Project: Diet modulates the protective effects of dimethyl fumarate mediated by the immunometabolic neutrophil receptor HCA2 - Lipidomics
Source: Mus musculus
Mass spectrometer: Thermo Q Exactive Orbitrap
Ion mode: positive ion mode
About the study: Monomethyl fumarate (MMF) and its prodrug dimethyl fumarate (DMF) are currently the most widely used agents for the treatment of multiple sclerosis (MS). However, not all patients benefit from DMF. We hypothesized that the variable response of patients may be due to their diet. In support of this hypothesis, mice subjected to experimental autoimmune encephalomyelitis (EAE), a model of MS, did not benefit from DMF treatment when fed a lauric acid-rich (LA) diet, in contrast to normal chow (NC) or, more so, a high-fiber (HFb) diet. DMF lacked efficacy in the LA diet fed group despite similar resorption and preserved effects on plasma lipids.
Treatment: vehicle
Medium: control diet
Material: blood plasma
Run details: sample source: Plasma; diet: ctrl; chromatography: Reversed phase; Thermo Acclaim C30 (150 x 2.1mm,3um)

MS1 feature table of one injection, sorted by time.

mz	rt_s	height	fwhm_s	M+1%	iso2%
1153.0084	1292	7.4e6	14	82	-
313.2885	1292	5.7e6	11	-	-
259.2417	1292	5.5e6	11	-	-
257.2259	1292	5.5e6	11	-	-
1179.0227	1292	3.7e6	16	-	-
299.2729	1292	2.8e6	17	-	-
619.5648	1292	2.6e6	30	-	-
1128.0032	1292	2.2e6	11	-	-
261.2572	1292	2.0e6	22	-	-
620.5690	1292	1.8e6	19	-	-
301.2883	1292	1.7e6	25	-	-
1989.7989	1294	1.0e7	14	160	-
563.5398	1294	8.7e6	16	39	-
2618.3385	1294	3.8e6	11	88	-
593.5497	1294	3.4e6	28	-	-
1995.7587	1294	3.3e6	11	128	-
1032.8955	1294	1.8e6	22	-	-
1126.9994	1294	1.6e6	11	-	-
1373.1916	1294	1.5e6	16	-	-
698.5921	1297	1.2e7	14	-	-
836.8055	1297	1.0e7	19	67	-
1031.9510	1297	8.4e6	8	-	-
1346.1694	1297	8.4e6	14	99	-
923.8038	1297	8.0e6	14	75	-
1951.7840	1297	7.4e6	16	140	-
949.8191	1297	5.5e6	16	71	-
871.8120	1297	5.3e6	11	66	-
856.8116	1297	2.8e6	16	-	-
2005.8263	1297	2.8e6	11	-	-
1926.7716	1297	2.4e6	11	83	-
645.5822	1297	2.2e6	25	-	-
1308.1594	1300	9.6e6	11	97	-
893.7936	1300	9.4e6	14	63	-
940.8690	1300	8.6e6	16	56	-
1984.7642	1300	8.6e6	11	-	-
654.6188	1300	6.7e6	11	-	-
706.6491	1300	6.1e6	11	-	-
897.8282	1300	5.3e6	11	58	-
975.8351	1300	4.5e6	11	67	-
1312.1857	1300	2.4e6	11	-	-
1277.1888	1303	1.1e7	14	96	71
1010.9101	1303	1.1e7	16	67	-
659.5978	1303	7.4e6	16	55	-
919.8091	1303	7.2e6	11	58	-
996.8939	1303	5.9e6	19	70	-
1008.8956	1303	5.2e6	19	81	-
661.6132	1303	4.7e6	8	40	-
939.8606	1303	3.9e6	16	-	-
615.5704	1303	3.2e6	14	37	-
966.8850	1303	2.9e6	14	48	-
1045.9670	1303	2.9e6	19	98	-
943.8084	1303	2.4e6	11	-	-
945.8241	1303	1.7e6	14	-	-
1129.0107	1305	1.1e7	11	82	-
1181.0435	1305	6.5e6	11	86	-
635.5966	1305	4.7e6	14	-	-
1185.9975	1305	2.1e6	14	-	-
687.6286	1305	2.1e6	14	-	-
1995.8440	1305	1.7e6	19	-	-
1135.9794	1305	1.3e6	19	-	-
1286.2459	1308	6.6e6	8	-	-
858.8283	1308	5.3e6	8	59	-
925.8137	1308	3.6e6	22	-	-
647.5975	1308	1.7e6	16	-	-
884.8433	1308	1.5e6	14	-	-
942.8849	1311	8.7e6	20	-	-
832.8113	1311	3.7e6	11	59	-
951.8334	1311	3.5e6	17	-	-
977.8486	1311	3.0e6	17	75	-
644.6047	1311	1.9e6	22	-	-
1530.2783	1311	1.5e6	11	-	-
838.8220	1314	9.2e6	11	46	-
921.8245	1314	7.7e6	14	54	-
287.2728	1314	6.0e6	17	-	-
869.7931	1314	5.2e6	11	-	-
651.6065	1314	4.8e6	25	60	-
737.6950	1314	4.7e6	14	59	-
899.8430	1314	4.3e6	11	60	-
313.2883	1314	2.6e6	11	-	-
370.3786	1314	2.0e6	11	-	-
1003.8671	1314	1.3e6	17	-	-
301.2883	1314	1.2e6	11	-	-
895.8091	1317	1.2e7	14	57	-
1955.8104	1317	1.1e7	11	148	-
998.9108	1317	1.1e7	22	57	-
1299.2555	1317	8.0e6	11	-	-
1929.7950	1317	6.3e6	14	141	-
1183.0568	1317	4.4e6	14	74	-
1965.8823	1317	3.7e6	14	-	-
1131.0268	1317	3.6e6	14	96	40
873.8258	1317	3.1e6	26	72	-
947.8406	1317	1.3e6	23	-	-
682.6496	1319	1.2e7	9	52	-
1959.8359	1319	9.3e6	9	46	27
1341.2940	1319	8.1e6	14	43	-
939.8350	1319	7.8e6	11	79	-
1291.2076	1319	6.7e6	14	-	-
1157.0432	1319	6.3e6	14	84	-
1963.7824	1319	5.9e6	11	-	-
647.5739	1319	5.4e6	11	48	-
1338.2044	1319	5.3e6	9	100	43
1290.2090	1319	4.2e6	11	-	-
687.6048	1319	3.4e6	11	61	-
1038.9424	1319	3.2e6	14	72	-
914.8226	1319	3.0e6	11	-	-
846.8271	1319	2.6e6	11	-	-
1161.9944	1319	1.7e6	22	-	-
605.5862	1319	1.2e6	20	-	-
1024.9253	1319	1.1e6	17	-	-
991.8663	1322	1.1e7	14	64	-
1937.7759	1322	1.0e7	11	76	38
1906.8074	1322	1.0e7	11	-	-
1312.1902	1322	9.4e6	11	103	46
1348.2680	1322	6.4e6	11	-	-
904.8711	1322	4.0e6	14	58	-
1314.2793	1322	3.9e6	11	102	-
1505.2716	1322	3.3e6	14	-	-
968.9015	1322	3.2e6	17	60	-
1479.2566	1322	2.9e6	12	104	-
1926.7712	1322	2.8e6	12	-	-
656.6343	1322	2.7e6	12	-	-
1977.7949	1322	2.6e6	9	-	-
1532.2907	1322	2.2e6	12	-	-
930.8867	1322	1.8e6	11	-	-
1986.8608	1322	1.4e6	14	60	-
1361.2782	1322	1.4e6	14	-	-
909.8275	1322	1.2e6	12	-	-
645.6186	1325	7.2e6	17	49	-
1286.1760	1325	6.1e6	12	94	50
397.3828	1325	4.9e6	12	-	-
834.8286	1325	3.4e6	9	-	-
1017.8835	1325	2.6e6	17	67	-
1965.7971	1325	2.6e6	12	67	38
886.8600	1325	2.3e6	9	-	-
1195.1264	1325	2.3e6	9	100	-
1953.7947	1325	1.9e6	12	55	-
1352.2206	1325	1.4e6	17	126	-
1064.9579	1325	1.3e6	9	-	-
649.6135	1325	1.2e6	23	-	-
1036.9259	1325	1.1e6	26	-	-
970.9173	1328	6.8e6	12	-	-
979.8673	1328	5.2e6	15	62	-
860.8442	1328	4.8e6	12	60	-
953.8508	1328	4.1e6	20	64	-
1005.8829	1328	3.5e6	15	67	-
875.8437	1328	2.9e6	17	-	-
927.8340	1328	2.6e6	12	-	-
1026.9435	1328	2.4e6	15	71	-
901.8575	1328	1.9e6	26	-	-
927.8763	1328	1.8e6	15	73	-
897.7771	1328	1.7e6	9	-	-
865.8002	1328	1.6e6	12	54	-
643.6020	1328	1.5e6	9	-	-
1053.9639	1328	1.5e6	9	-	-
880.7463	1328	1.3e6	11	-	-
924.8025	1328	1.3e6	9	-	-
905.7587	1328	1.1e6	37	-	-
846.7556	1328	1.0e6	9	-	-
929.8405	1328	9.8e5	9	80	-
870.7569	1328	9.1e5	9	-	-
882.7620	1328	9.1e5	26	-	-
907.7740	1328	7.6e5	34	-	-
894.7580	1328	7.2e5	20	-	-
866.8551	1331	1.1e7	17	67	20
871.8105	1331	9.8e6	11	58	-
949.8570	1331	7.2e6	15	66	-
1159.0536	1331	2.7e6	25	75	-
1185.0716	1331	1.7e6	23	89	-
874.8569	1331	1.2e6	14	-	-
1211.0908	1331	8.5e5	11	-	-
879.8156	1331	7.6e5	17	-	-
621.6186	1334	1.1e7	17	43	-
967.8676	1334	9.7e6	14	66	22
1507.2845	1334	2.3e6	23	97	-
1481.2702	1334	2.0e6	20	99	53
701.6208	1334	1.4e6	17	54	-
1533.3003	1334	1.4e6	23	104	56
1455.2583	1334	1.1e6	11	90	-
848.8434	1334	1.0e6	11	-	-
853.8009	1334	4.9e5	11	-	-
1514.2546	1334	3.6e5	23	-	-
993.8832	1337	8.6e6	14	61	19
1019.8987	1337	4.8e6	14	67	-
1066.9753	1337	4.7e6	11	75	-
941.8530	1337	4.0e6	11	66	-
1349.2777	1337	4.0e6	23	101	52
1354.2364	1337	2.4e6	17	103	56
911.8419	1337	1.4e6	11	57	-
633.6178	1337	1.2e6	11	-	-
2006.8472	1337	1.1e6	11	130	98
958.9194	1337	9.9e5	14	77	-
822.8282	1337	5.6e5	11	-	-
1949.8631	1337	5.4e5	14	-	-
339.1550	1337	2.1e5	127	-	-
1980.8345	1339	8.6e6	11	142	108
1306.2424	1339	4.9e6	11	-	-
670.6507	1339	4.8e6	11	-	-
1040.9590	1339	4.2e6	20	71	-
675.6059	1339	2.8e6	11	52	-
906.8863	1339	2.5e6	20	64	-
